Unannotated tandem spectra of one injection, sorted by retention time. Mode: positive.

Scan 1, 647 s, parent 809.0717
picco 89.0596 int. 0.017
picco 95.0857 int. 0.011
picco 97.1025 int. 0.011
picco 109.1002 int. 0.016
picco 123.1164 int. 0.015
picco 133.0860 int. 0.026
picco 184.0736 int. 0.101
picco 243.1246 int. 0.012
picco 267.2686 int. 0.065
picco 268.2704 int. 0.012
picco 283.2653 int. 0.015
picco 287.1555 int. 0.010
picco 305.1652 int. 0.012
picco 311.2949 int. 1.000
picco 312.2541 int. 0.012
picco 312.2976 int. 0.225
picco 313.3011 int. 0.038
picco 393.2084 int. 0.014
picco 527.3903 int. 0.013
picco 615.4464 int. 0.013
picco 809.0632 int. 0.011

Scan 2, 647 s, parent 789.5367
picco 71.0856 int. 0.009
picco 85.0990 int. 0.011
picco 86.0938 int. 0.009
picco 95.0865 int. 0.009
picco 177.1138 int. 0.010
picco 184.0739 int. 0.057
picco 267.2677 int. 0.014
picco 305.1559 int. 0.011
picco 311.2953 int. 0.479
picco 312.2992 int. 0.130
picco 349.1831 int. 0.014
picco 445.2753 int. 0.008
picco 478.3333 int. 0.047
picco 479.3383 int. 0.012
picco 496.2328 int. 0.023
picco 504.3452 int. 0.073
picco 505.3466 int. 0.026
picco 577.5241 int. 0.021
picco 787.5417 int. 0.013
picco 789.5348 int. 1.000

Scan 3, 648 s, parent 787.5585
picco 81.0724 int. 0.023
picco 89.0603 int. 0.021
picco 95.0844 int. 0.021
picco 123.1163 int. 0.021
picco 133.0866 int. 0.036
picco 146.9831 int. 0.045
picco 155.0713 int. 0.016
picco 177.1136 int. 0.018
picco 184.0751 int. 0.152
picco 261.1297 int. 0.020
picco 267.2687 int. 0.035
picco 311.2953 int. 1.000
picco 312.2990 int. 0.219
picco 313.3003 int. 0.024
picco 393.2053 int. 0.016
picco 439.3413 int. 0.017
picco 478.3322 int. 0.073
picco 479.3321 int. 0.025
picco 504.3452 int. 0.123
picco 505.3444 int. 0.055
picco 522.2414 int. 0.023
picco 577.5123 int. 0.045
picco 578.5244 int. 0.034
picco 579.5208 int. 0.022
picco 600.5028 int. 0.029
picco 601.5064 int. 0.027
picco 725.5120 int. 0.025
picco 783.5708 int. 0.023

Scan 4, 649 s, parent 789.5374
picco 89.0603 int. 0.011
picco 109.1019 int. 0.007
picco 133.0862 int. 0.006
picco 184.0729 int. 0.044
picco 217.1020 int. 0.007
picco 243.1216 int. 0.008
picco 249.2554 int. 0.006
picco 261.1316 int. 0.009
picco 267.2678 int. 0.040
picco 268.2727 int. 0.007
picco 311.2310 int. 0.014
picco 311.2955 int. 0.446
picco 312.2681 int. 0.011
picco 312.3002 int. 0.113
picco 313.3009 int. 0.017
picco 363.9932 int. 0.012
picco 393.2070 int. 0.010
picco 439.3367 int. 0.010
picco 478.3303 int. 0.077
picco 479.3374 int. 0.018
picco 483.3689 int. 0.016
picco 496.2274 int. 0.006
picco 504.3431 int. 0.073
picco 505.3466 int. 0.018
picco 577.5159 int. 0.020
picco 578.5310 int. 0.007
picco 786.5969 int. 0.007
picco 789.5370 int. 1.000

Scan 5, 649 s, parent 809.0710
picco 85.1008 int. 0.019
picco 89.0611 int. 0.020
picco 95.0861 int. 0.029
picco 97.0992 int. 0.011
picco 109.0996 int. 0.020
picco 123.1152 int. 0.016
picco 133.0857 int. 0.026
picco 177.1128 int. 0.015
picco 184.0746 int. 0.064
picco 217.1036 int. 0.013
picco 261.1331 int. 0.012
picco 267.2689 int. 0.051
picco 283.2680 int. 0.016
picco 311.2950 int. 1.000
picco 312.2999 int. 0.222
picco 313.3015 int. 0.023
picco 331.1696 int. 0.013
picco 339.3260 int. 0.013
picco 393.2086 int. 0.011
picco 437.2430 int. 0.010
picco 483.3562 int. 0.014
picco 527.3964 int. 0.012
picco 659.4653 int. 0.013
picco 697.3570 int. 0.013

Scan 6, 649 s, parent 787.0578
picco 86.0972 int. 0.026
picco 95.0829 int. 0.019
picco 133.0846 int. 0.061
picco 146.9805 int. 0.103
picco 177.1129 int. 0.025
picco 184.0736 int. 0.110
picco 199.0943 int. 0.029
picco 267.2679 int. 0.061
picco 311.2946 int. 1.000
picco 312.2980 int. 0.261
picco 313.2981 int. 0.050
picco 349.1801 int. 0.025
picco 393.2175 int. 0.023
picco 439.3363 int. 0.022
picco 478.3317 int. 0.076
picco 479.3351 int. 0.031
picco 483.3652 int. 0.017
picco 496.2373 int. 0.018
picco 504.3433 int. 0.113
picco 505.3461 int. 0.031
picco 577.5193 int. 0.059
picco 578.5269 int. 0.040
picco 600.4977 int. 0.055
picco 615.4494 int. 0.020
picco 723.4996 int. 0.019
picco 724.4970 int. 0.052
picco 783.5735 int. 0.076
picco 784.5849 int. 0.029

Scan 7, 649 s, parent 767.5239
picco 89.0596 int. 0.022
picco 184.0742 int. 0.050
picco 185.0761 int. 0.023
picco 311.2956 int. 0.469
picco 312.2982 int. 0.086
picco 459.2534 int. 0.028
picco 767.5226 int. 1.000

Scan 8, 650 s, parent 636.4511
picco 283.2608 int. 0.041
picco 311.2955 int. 0.047
picco 636.4515 int. 1.000

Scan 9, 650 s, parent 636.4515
picco 283.2644 int. 0.049
picco 311.2950 int. 0.065
picco 312.2935 int. 0.023
picco 636.4511 int. 1.000

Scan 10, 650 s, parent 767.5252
picco 109.1030 int. 0.016
picco 164.0083 int. 0.021
picco 184.0736 int. 0.094
picco 267.2686 int. 0.020
picco 311.2563 int. 0.029
picco 311.2947 int. 0.418
picco 312.2984 int. 0.112
picco 764.1917 int. 0.021
picco 764.5301 int. 0.016
picco 767.5227 int. 1.000

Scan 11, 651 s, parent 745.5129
picco 117.0922 int. 0.100
picco 215.1445 int. 0.051
picco 306.2786 int. 0.067
picco 308.2995 int. 0.056
picco 311.2960 int. 0.271
picco 603.5354 int. 0.315
picco 604.5415 int. 0.095
picco 605.5448 int. 0.071
picco 679.4578 int. 0.059
picco 745.5106 int. 1.000

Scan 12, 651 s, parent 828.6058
picco 89.0594 int. 0.032
picco 95.0863 int. 0.020
picco 109.1003 int. 0.018
picco 123.1175 int. 0.012
picco 133.0854 int. 0.032
picco 177.1119 int. 0.023
picco 217.1052 int. 0.014
picco 261.1341 int. 0.014
picco 267.2701 int. 0.029
picco 283.2645 int. 0.013
picco 287.1491 int. 0.014
picco 311.2950 int. 1.000
picco 312.2983 int. 0.190
picco 313.3030 int. 0.027
picco 331.1755 int. 0.011
picco 339.3262 int. 0.015
picco 349.1808 int. 0.014
picco 393.2036 int. 0.012
picco 437.2360 int. 0.024
picco 439.3408 int. 0.013
picco 481.2616 int. 0.014
picco 483.3668 int. 0.016
picco 527.3876 int. 0.011
picco 571.4209 int. 0.016
picco 659.4808 int. 0.011
picco 826.5705 int. 0.013

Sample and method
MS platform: maXis
Method: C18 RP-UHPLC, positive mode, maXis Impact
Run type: blank
Data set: FOOD Project - Plate 1
Repository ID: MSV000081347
